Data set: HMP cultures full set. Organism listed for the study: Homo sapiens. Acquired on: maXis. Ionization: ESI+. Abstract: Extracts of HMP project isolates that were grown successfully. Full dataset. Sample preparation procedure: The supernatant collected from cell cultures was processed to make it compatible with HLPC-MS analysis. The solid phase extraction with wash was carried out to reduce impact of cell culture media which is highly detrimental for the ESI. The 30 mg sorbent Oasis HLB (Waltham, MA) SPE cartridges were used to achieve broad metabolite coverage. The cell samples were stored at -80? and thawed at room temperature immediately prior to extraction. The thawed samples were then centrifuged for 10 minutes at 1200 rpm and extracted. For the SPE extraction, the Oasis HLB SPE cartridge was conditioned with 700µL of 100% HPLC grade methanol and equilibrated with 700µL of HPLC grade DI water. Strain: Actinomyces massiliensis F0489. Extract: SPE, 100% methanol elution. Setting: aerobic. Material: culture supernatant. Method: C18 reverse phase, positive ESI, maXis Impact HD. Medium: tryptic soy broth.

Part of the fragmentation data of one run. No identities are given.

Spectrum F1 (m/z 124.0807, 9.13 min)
78.0199 / 5 | 83.0526 / 5 | 106.0673 / 32 | 124.0814 / 100

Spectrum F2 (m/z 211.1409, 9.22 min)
99.0576 / 4 | 114.0818 / 5 | 140.1364 / 6 | 150.0655 / 4 | 151.1443 / 5 | 153.8516 / 11 | 183.1454 / 17 | 186.1005 / 5 | 186.8593 / 7 | 211.1408 / 100

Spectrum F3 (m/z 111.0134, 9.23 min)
78.9893 / 19 | 83.0480 / 13 | 88.9928 / 21 | 96.0032 / 21 | 96.9999 / 100 | 99.0019 / 16 | 106.0073 / 19

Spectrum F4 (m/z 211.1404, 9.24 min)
85.0584 / 10 | 98.0506 / 9 | 100.0677 / 7 | 135.1111 / 13 | 155.0791 / 7 | 155.9662 / 11 | 167.0439 / 8 | 183.1330 / 6 | 211.1396 / 100

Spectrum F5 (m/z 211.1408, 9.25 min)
86.0929 / 6 | 87.0914 / 5 | 95.0787 / 4 | 97.0565 / 5 | 98.0535 / 9 | 111.0746 / 4 | 114.0864 / 7 | 121.0927 / 5 | 135.1110 / 13 | 137.0720 / 5 | 138.1236 / 7 | 156.1308 / 5 | 166.1187 / 4 | 183.1463 / 11 | 194.1006 / 4 | 211.1401 / 100

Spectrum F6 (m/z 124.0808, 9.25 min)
95.0223 / 4 | 108.0302 / 3 | 124.0808 / 100

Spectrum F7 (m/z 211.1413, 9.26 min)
86.0899 / 14 | 98.0507 / 6 | 114.0848 / 6 | 127.0824 / 6 | 135.1082 / 6 | 138.1245 / 7 | 150.9861 / 10 | 154.0764 / 5 | 170.1788 / 8 | 211.1393 / 100

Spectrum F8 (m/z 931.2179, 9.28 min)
223.0565 / 9 | 225.0421 / 9 | 285.0110 / 10 | 286.0096 / 7 | 299.0627 / 10 | 300.0660 / 14 | 301.0598 / 10 | 357.0650 / 9 | 359.0260 / 9 | 361.0211 / 8 | 371.1065 / 10 | 372.1035 / 17 | 373.0977 / 15 | 445.1201 / 9 | 446.1192 / 12 | 447.1079 / 8 | 929.2250 / 100 | 931.2282 / 88

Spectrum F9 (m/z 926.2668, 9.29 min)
149.0359 / 13 | 223.0609 / 33 | 224.0610 / 16 | 225.0428 / 27 | 266.9989 / 11 | 285.0040 / 21 | 299.0616 / 47 | 300.0599 / 12 | 355.0666 / 40 | 356.0753 / 21 | 357.0650 / 17 | 359.0299 / 26 | 371.1003 / 100 | 372.0994 / 33 | 429.0888 / 32 | 430.0877 / 16 | 445.1190 / 34 | 446.1165 / 11

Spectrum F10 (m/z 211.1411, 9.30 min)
95.9422 / 8 | 98.0540 / 15 | 111.0853 / 6 | 113.0982 / 8 | 121.0987 / 7 | 126.0919 / 9 | 140.1025 / 6 | 147.0323 / 7 | 153.1604 / 8 | 181.1322 / 7 | 183.1484 / 10 | 195.0692 / 6 | 211.1389 / 100

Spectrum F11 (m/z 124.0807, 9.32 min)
83.0520 / 4 | 96.0364 / 3 | 106.0625 / 4 | 107.0711 / 4 | 108.0398 / 3 | 124.0813 / 100

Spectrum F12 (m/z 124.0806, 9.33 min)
82.0572 / 4 | 83.0530 / 12 | 106.0714 / 3 | 112.0287 / 4 | 124.0813 / 100

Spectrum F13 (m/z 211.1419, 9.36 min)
86.0871 / 4 | 98.0496 / 13 | 121.0892 / 8 | 136.1215 / 6 | 137.0930 / 9 | 151.0750 / 5 | 154.0687 / 12 | 155.0734 / 8 | 168.0725 / 5 | 182.9758 / 5 | 195.0889 / 5 | 211.1445 / 100

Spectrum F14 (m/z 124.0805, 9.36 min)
83.0527 / 5 | 105.0632 / 10 | 106.0667 / 10 | 107.0510 / 5 | 121.0601 / 6 | 124.0808 / 100

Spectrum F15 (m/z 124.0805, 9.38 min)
83.0479 / 6 | 105.0653 / 3 | 106.0666 / 11 | 107.0642 / 3 | 124.0810 / 100

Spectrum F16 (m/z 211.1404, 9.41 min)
81.0611 / 9 | 96.0753 / 9 | 98.0528 / 10 | 137.0393 / 5 | 138.1238 / 5 | 151.0336 / 11 | 166.0642 / 8 | 167.1480 / 10 | 184.1469 / 6 | 194.1178 / 11 | 211.1397 / 100

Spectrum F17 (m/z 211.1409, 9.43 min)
97.0579 / 4 | 98.0513 / 7 | 114.0852 / 6 | 123.0764 / 6 | 124.0458 / 7 | 127.0812 / 5 | 135.1125 / 6 | 166.1505 / 5 | 167.0895 / 9 | 168.1315 / 8 | 169.0762 / 5 | 183.1503 / 17 | 189.9882 / 5 | 211.1420 / 100

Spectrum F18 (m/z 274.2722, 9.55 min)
88.0654 / 19 | 106.0780 / 8 | 231.1301 / 8 | 274.2708 / 100

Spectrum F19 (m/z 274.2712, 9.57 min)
107.9711 / 5 | 217.1361 / 12 | 256.2605 / 7 | 274.2719 / 100

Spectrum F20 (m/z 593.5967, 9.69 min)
90.9707 / 4 | 309.3286 / 37 | 310.3083 / 99 | 311.3121 / 26 | 327.3332 / 56 | 328.3373 / 16 | 593.5974 / 100

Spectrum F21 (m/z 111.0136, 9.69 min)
84.9868 / 84 | 97.0021 / 100 | 106.0080 / 100 | 107.0115 / 65

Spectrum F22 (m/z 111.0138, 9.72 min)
87.9958 / 63 | 88.9960 / 9 | 97.0019 / 100 | 97.9998 / 8 | 106.0080 / 55 | 107.0044 / 15 | 107.1180 / 10 | 109.0108 / 9

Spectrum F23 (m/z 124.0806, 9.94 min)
83.0512 / 5 | 106.0660 / 8 | 108.0527 / 1 | 121.9629 / 1 | 124.0804 / 100

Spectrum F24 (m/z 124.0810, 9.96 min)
82.9312 / 1 | 83.0521 / 2 | 84.0407 / 3 | 100.9410 / 3 | 106.0642 / 5 | 106.8535 / 1 | 108.0409 / 3 | 124.0811 / 100

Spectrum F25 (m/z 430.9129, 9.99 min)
90.9692 / 51 | 158.9603 / 35 | 226.9492 / 100 | 252.8758 / 10 | 429.3465 / 4

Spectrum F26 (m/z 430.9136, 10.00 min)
90.9699 / 32 | 158.9602 / 33 | 159.9621 / 6 | 184.8863 / 7 | 226.9502 / 100 | 252.8779 / 7 | 362.9215 / 4 | 363.0051 / 5 | 387.2705 / 4 | 429.2300 / 5

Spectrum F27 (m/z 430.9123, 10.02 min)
90.9689 / 30 | 158.9586 / 24 | 226.9489 / 100

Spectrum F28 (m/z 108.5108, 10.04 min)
77.9904 / 12 | 85.9985 / 10 | 86.9962 / 100 | 87.9980 / 7 | 95.0038 / 8 | 96.0018 / 94 | 97.0023 / 17 | 98.0024 / 4 | 105.0090 / 11 | 106.0077 / 13

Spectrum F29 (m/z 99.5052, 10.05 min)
78.9914 / 5 | 86.9957 / 18 | 87.9968 / 17 | 88.9939 / 5 | 96.0021 / 23 | 97.0023 / 100 | 97.9991 / 18

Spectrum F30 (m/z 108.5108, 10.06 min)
77.9909 / 5 | 85.9986 / 11 | 86.9963 / 100 | 87.9966 / 5 | 95.0045 / 6 | 96.0022 / 90 | 97.0029 / 9 | 105.0078 / 10 | 106.0069 / 4
